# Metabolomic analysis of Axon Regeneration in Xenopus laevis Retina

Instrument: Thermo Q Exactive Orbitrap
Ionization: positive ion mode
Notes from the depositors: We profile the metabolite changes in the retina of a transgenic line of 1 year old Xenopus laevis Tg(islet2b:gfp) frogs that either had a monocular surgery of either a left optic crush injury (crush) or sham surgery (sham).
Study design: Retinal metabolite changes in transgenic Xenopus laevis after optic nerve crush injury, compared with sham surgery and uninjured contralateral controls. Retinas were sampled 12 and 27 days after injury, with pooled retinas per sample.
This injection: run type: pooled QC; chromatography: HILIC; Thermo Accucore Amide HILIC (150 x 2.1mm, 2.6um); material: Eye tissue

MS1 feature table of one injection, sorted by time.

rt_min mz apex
4.28 554.3916 1.2e5
4.28 552.3757 8.3e4
4.28 578.9043 5.3e4
4.30 222.1695 5.8e5
4.30 122.0964 4.6e5
4.30 118.0652 9.1e4
4.30 128.1433 7.4e4
4.30 76.0762 6.7e4
4.30 86.0605 6.5e4
4.30 164.1431 5.9e4
4.30 213.1522 4.8e4
4.33 136.0503 4.3e5
4.33 74.0606 3.0e5
4.33 85.0675 6.7e4
4.33 150.1275 6.0e4
4.33 156.1017 5.1e4
4.33 176.1278 4.4e4
4.33 196.1540 4.1e4
4.36 199.0008 3.4e5
4.36 200.9962 1.3e5
4.36 215.9829 6.2e4
4.38 83.0566 1.7e5
4.43 300.3253 3.9e5
4.43 100.0872 3.1e5
4.43 140.0946 1.3e5
4.43 270.3147 1.1e5
4.43 178.1223 9.6e4
4.43 131.1622 6.5e4
4.43 292.1234 6.3e4
4.43 230.1647 6.1e4
4.43 128.1181 6.0e4
4.43 354.2841 5.8e4
4.43 310.2216 5.7e4
4.43 490.2845 5.3e4
4.43 291.2158 5.3e4
4.43 211.1435 5.0e4
4.45 298.3097 5.3e5
4.45 168.1128 5.2e5
4.45 521.3339 4.9e5
4.45 182.1900 4.6e5
4.45 114.1278 4.5e5
4.45 141.1020 4.4e5
4.45 296.2424 4.2e5
4.45 196.2056 4.2e5
4.45 131.0814 4.2e5
4.45 485.3573 4.2e5
4.45 254.1592 4.2e5
4.45 240.1799 3.8e5
4.45 117.1135 3.5e5
4.45 139.1227 3.1e5
4.45 360.3615 2.7e5
4.45 243.1824 2.5e5
4.45 157.0969 2.3e5
4.45 246.1694 2.3e5
4.45 99.0920 2.3e5
4.45 318.2914 2.2e5
4.45 263.0882 2.2e5
4.45 139.0863 2.1e5
4.45 169.1332 2.0e5
4.45 130.1225 2.0e5
4.45 224.1752 1.8e5
4.45 170.1229 1.8e5
4.45 183.1619 1.7e5
4.45 75.0940 1.6e5
4.45 160.1329 1.5e5
4.45 109.0762 1.4e5
4.45 254.1399 1.3e5
4.45 441.3312 1.2e5
4.45 236.1294 1.1e5
4.45 123.0916 1.1e5
4.45 171.1124 1.1e5
4.45 477.3078 1.1e5
4.45 336.2735 1.1e5
4.45 708.4879 8.2e4
4.45 335.1298 7.7e4
4.45 91.8623 7.0e4
4.45 300.2771 6.6e4
4.45 180.1743 6.5e4
4.45 391.1923 6.4e4
4.45 585.3731 6.3e4
4.45 154.0850 6.2e4
4.45 150.0772 6.2e4
4.45 358.2062 6.2e4
4.45 565.3601 6.1e4
4.45 197.1644 6.0e4
4.45 211.1303 5.9e4
4.45 446.2585 5.9e4
4.45 239.1483 5.7e4
4.45 204.1865 5.7e4
4.45 444.3309 5.6e4
4.45 137.1071 5.6e4
4.45 768.5349 5.6e4
4.45 116.1434 5.5e4
4.45 178.1434 5.4e4
4.45 309.2457 5.3e4
4.45 174.1485 5.2e4
4.45 331.2082 5.2e4
4.45 402.2324 4.9e4
4.45 73.0766 4.8e4
4.45 197.1281 4.7e4
4.45 217.0773 4.6e4
4.45 165.1383 4.6e4
4.45 180.1016 4.5e4
4.45 157.1696 4.3e4
4.45 244.0661 4.2e4
4.47 184.0451 3.8e5
4.47 226.0723 2.0e5
4.47 326.0736 1.3e5
4.47 183.0611 1.2e5
4.47 124.0241 1.0e5
4.47 164.0914 1.0e5
4.47 201.0272 8.5e4
4.47 197.0068 7.1e4
4.47 192.0614 5.9e4
4.47 151.0349 5.9e4
4.47 214.9825 4.7e4
4.47 169.0968 4.5e4
4.47 211.0560 4.0e4
4.49 166.0514 1.7e5
4.49 212.9855 1.2e5
4.49 221.1693 8.5e4
4.49 118.1249 5.2e4
4.49 328.0690 5.1e4
4.49 312.0579 4.8e4
4.51 384.7710 9.5e4
4.51 224.0875 7.3e4
4.51 150.1122 7.1e4
4.51 202.0557 6.0e4
4.53 210.1290 1.1e5
4.58 222.0545 2.0e5
4.58 160.0965 1.9e5
4.58 208.1440 1.6e5
4.58 138.0911 1.1e5
4.58 156.1129 7.8e4
4.58 314.1801 4.4e4
4.58 243.6839 4.1e4
4.60 237.0299 2.0e5
4.60 83.0407 1.1e5
4.60 364.3411 4.6e4
4.62 256.0244 1.5e5
4.62 297.2458 6.2e4
4.62 110.0602 5.7e4
4.62 106.0458 5.3e4
4.62 162.1121 5.2e4
4.63 79.9902 4.1e5
4.63 85.0765 2.9e5
4.63 302.1955 2.2e5
4.63 196.1441 2.1e5
4.63 104.0787 9.8e4
4.63 114.1036 5.5e4
4.63 188.0701 4.5e4
4.65 140.0015 4.4e4
4.65 170.1172 3.7e4
4.66 284.0982 1.9e5
4.66 244.0922 1.8e5
4.66 176.0914 1.1e5
4.66 131.1178 7.8e4
4.66 164.1067 4.0e4
4.68 181.0280 4.3e5
4.68 120.0808 2.8e5
4.68 200.0226 2.3e5
4.68 148.1329 1.5e5
4.68 124.0757 1.1e5
4.68 207.1124 7.5e4
4.68 154.9769 7.4e4
4.68 194.1284 6.2e4
4.68 322.2210 5.5e4
4.68 149.1170 4.6e4
4.68 230.2110 4.4e4
4.68 708.4871 3.6e4
4.71 197.0004 3.1e5
4.71 180.1016 3.9e4
4.71 292.2839 3.7e4
4.73 148.1136 1.6e5
4.73 150.0911 5.1e4
4.73 147.1173 4.0e4
4.75 100.0872 5.0e5
4.75 141.1384 4.9e5
4.75 84.0579 4.1e5
4.75 178.1070 2.6e5
4.75 115.1230 2.6e5
4.75 103.0586 2.3e5
4.75 143.0813 2.1e5
4.75 132.0806 2.0e5
4.75 260.0436 1.7e5
4.75 98.0967 1.6e5
4.75 108.0809 1.6e5
4.75 77.0715 9.2e4
4.75 223.1728 8.3e4
4.75 85.0675 8.3e4
4.75 128.1069 7.9e4
4.75 238.1279 7.9e4
4.75 96.0811 7.2e4
4.75 106.0459 6.8e4
4.75 156.1017 6.2e4
4.75 152.1068 5.3e4
4.75 316.2111 4.2e4
4.75 249.1691 3.8e4
4.75 244.1903 3.5e4
4.77 104.1180 5.5e5
4.77 104.1114 4.0e5
4.77 104.1133 3.6e5
4.77 104.0979 3.3e5
4.77 124.0968 2.9e5
4.77 207.2063 2.4e5
4.77 104.1212 2.1e5
4.77 104.0462 1.4e5
4.77 104.0922 1.3e5
4.77 232.1538 8.5e4
4.77 224.1488 7.4e4
4.77 251.2040 4.9e4
4.77 254.1956 4.8e4
4.77 87.7074 4.6e4
4.77 253.2117 4.2e4
4.77 135.1014 4.2e4
4.77 230.1746 3.7e4
4.77 180.1591 3.6e4
4.79 122.0812 1.1e5
4.79 118.0652 7.0e4
4.79 112.1122 5.8e4
4.79 154.1223 5.8e4
4.79 74.0802 4.5e4
4.81 202.1433 5.1e4
4.81 140.1431 4.8e4
4.82 238.1643 4.9e4
4.82 103.0870 4.3e4
4.82 268.1749 3.9e4
4.83 181.0281 2.6e5
4.83 164.1278 1.5e5
4.83 110.0966 1.4e5
4.83 136.0755 6.2e4
4.83 146.0809 5.8e4
4.83 74.0903 5.6e4
4.83 117.1023 4.7e4
4.83 236.1851 3.7e4
4.83 188.1277 3.5e4
4.85 278.2319 1.3e5
4.85 279.0644 1.1e5
4.85 131.0636 7.3e4
4.85 141.1132 6.7e4
4.85 126.0913 6.2e4
4.85 112.0506 5.6e4
4.85 532.3831 3.9e4
4.85 331.2083 3.8e4
4.87 105.1093 2.7e5
4.87 81.0444 1.4e5
4.87 107.0705 5.4e4
4.87 216.1954 5.3e4
4.88 104.1179 5.2e5
4.88 104.0787 4.2e5
4.88 104.1265 1.3e5
4.88 104.1681 9.2e4
4.88 104.0899 8.7e4
4.88 104.1226 8.4e4
4.88 128.0705 6.7e4
4.88 226.1644 4.5e4
4.89 104.1186 2.8e5
4.89 127.1229 2.6e5
4.89 104.0998 1.9e5
4.89 104.0875 1.6e5
4.89 104.1215 1.4e5
4.89 152.1180 1.1e5
4.89 76.0762 8.5e4
4.89 104.1254 6.8e4
4.89 263.0883 5.5e4
4.89 131.1622 4.4e4
4.89 103.5149 3.8e4
4.89 171.1125 3.8e4
4.91 134.1174 5.6e5
4.91 120.1019 3.0e5
4.91 104.1188 2.0e5
4.91 203.9951 2.0e5
4.91 164.1279 1.8e5
4.91 130.0974 1.6e5
4.91 192.1226 1.5e5
4.91 104.0887 1.0e5
4.91 144.1017 1.0e5
4.91 176.1642 9.0e4
4.91 258.1694 8.2e4
4.91 205.9933 8.0e4
4.91 181.9879 6.4e4
4.91 167.0125 5.6e4
4.91 160.1329 4.5e4
4.91 154.0972 4.0e4
4.93 208.1175 4.6e5
4.93 168.1227 3.5e5
4.93 206.1020 2.0e5
4.93 151.0962 2.0e5
4.93 163.1226 1.1e5
4.93 193.1431 1.1e5
4.93 294.2268 1.1e5
4.93 140.1068 9.7e4
4.93 234.1331 8.2e4
4.93 279.5662 7.7e4
4.93 116.0707 7.7e4
4.93 213.1522 6.2e4
4.93 190.1070 6.1e4
4.93 323.2302 5.0e4
4.93 286.2370 4.8e4
4.93 152.0704 4.4e4
4.93 156.1017 4.4e4
4.93 148.0754 4.4e4
4.93 194.1384 4.0e4
4.93 264.1799 3.8e4
4.93 309.2457 3.8e4
4.95 179.1483 6.0e5
4.95 266.1955 1.6e5
4.95 134.0810 1.5e5
4.95 173.1282 1.4e5
4.95 208.1539 9.5e4
4.95 83.0686 8.7e4
4.95 286.0639 8.1e4
4.95 165.1119 7.1e4
4.95 143.0813 5.5e4
4.95 174.1121 5.4e4
4.95 277.0771 4.8e4
4.95 98.0716 4.7e4
4.95 93.1292 3.5e4
4.96 265.1112 2.6e5
4.96 227.0334 1.1e5
4.96 103.9557 9.8e4
4.96 140.1260 9.7e4
4.96 196.1540 7.2e4
4.96 115.0503 6.3e4
4.96 208.0389 5.3e4
4.96 105.9539 5.2e4
4.96 207.9889 4.4e4
4.96 166.1435 4.0e4
4.96 281.0995 3.9e4
4.96 336.1499 3.9e4
4.96 325.1537 3.9e4
4.96 180.1379 3.7e4
4.96 222.0045 3.5e4
4.96 194.1172 3.5e4
4.98 210.1695 2.0e5
4.98 182.1384 1.6e5
4.98 145.9852 1.3e5
4.98 150.1275 6.0e4
4.98 233.1184 5.6e4
4.98 183.1934 4.7e4
4.98 192.1379 4.2e4
4.98 200.1641 3.8e4
4.98 123.0998 3.7e4
5.00 190.9116 6.5e4
5.00 252.1800 6.1e4
5.00 157.1697 3.7e4
5.00 170.1172 3.7e4
5.00 249.1692 3.4e4
5.02 74.1009 4.7e4
5.04 190.1434 6.7e4
5.04 176.1278 4.1e4
5.04 154.0721 3.9e4
5.06 199.0008 1.3e5
5.07 568.3387 4.7e5
5.07 522.3544 2.2e5
5.07 526.2918 1.7e5
5.07 496.3387 1.3e5
5.07 96.9221 1.3e5
5.07 494.3232 1.2e5
5.07 122.9245 1.1e5
5.07 112.8958 9.4e4
5.07 80.9484 9.3e4
5.07 590.3203 5.9e4
5.07 98.9192 5.9e4
5.07 338.1488 5.0e4
5.07 542.3229 4.9e4
5.07 114.8929 3.5e4
5.07 99.0921 3.5e4
5.08 81.9883 5.8e5
5.08 289.1405 2.8e5
5.08 233.0782 2.7e5
5.08 332.3304 2.3e5
5.08 129.1386 1.5e5
5.08 85.0765 1.2e5
5.08 137.9481 8.7e4
5.08 544.3381 8.5e4
5.08 331.2084 7.9e4
5.08 277.1043 7.9e4
5.08 321.1304 6.2e4
5.08 329.1717 6.0e4
5.08 360.3616 5.9e4
5.08 207.2063 5.9e4
5.08 345.2062 5.6e4
5.08 300.3254 5.4e4
5.08 548.2737 4.2e4
5.08 203.1750 4.1e4
5.08 248.8700 4.1e4
5.08 305.3025 3.7e4
5.08 286.3371 3.6e4
5.08 606.2943 3.5e4
5.10 121.0163 5.0e5
5.10 100.0872 1.6e5
5.10 115.1231 1.4e5
5.10 80.9936 1.2e5
5.10 103.0869 8.4e4
5.10 215.2226 6.9e4
5.10 106.0395 5.0e4
5.11 101.0712 9.4e4
5.11 134.0810 8.0e4
5.11 147.9769 5.9e4
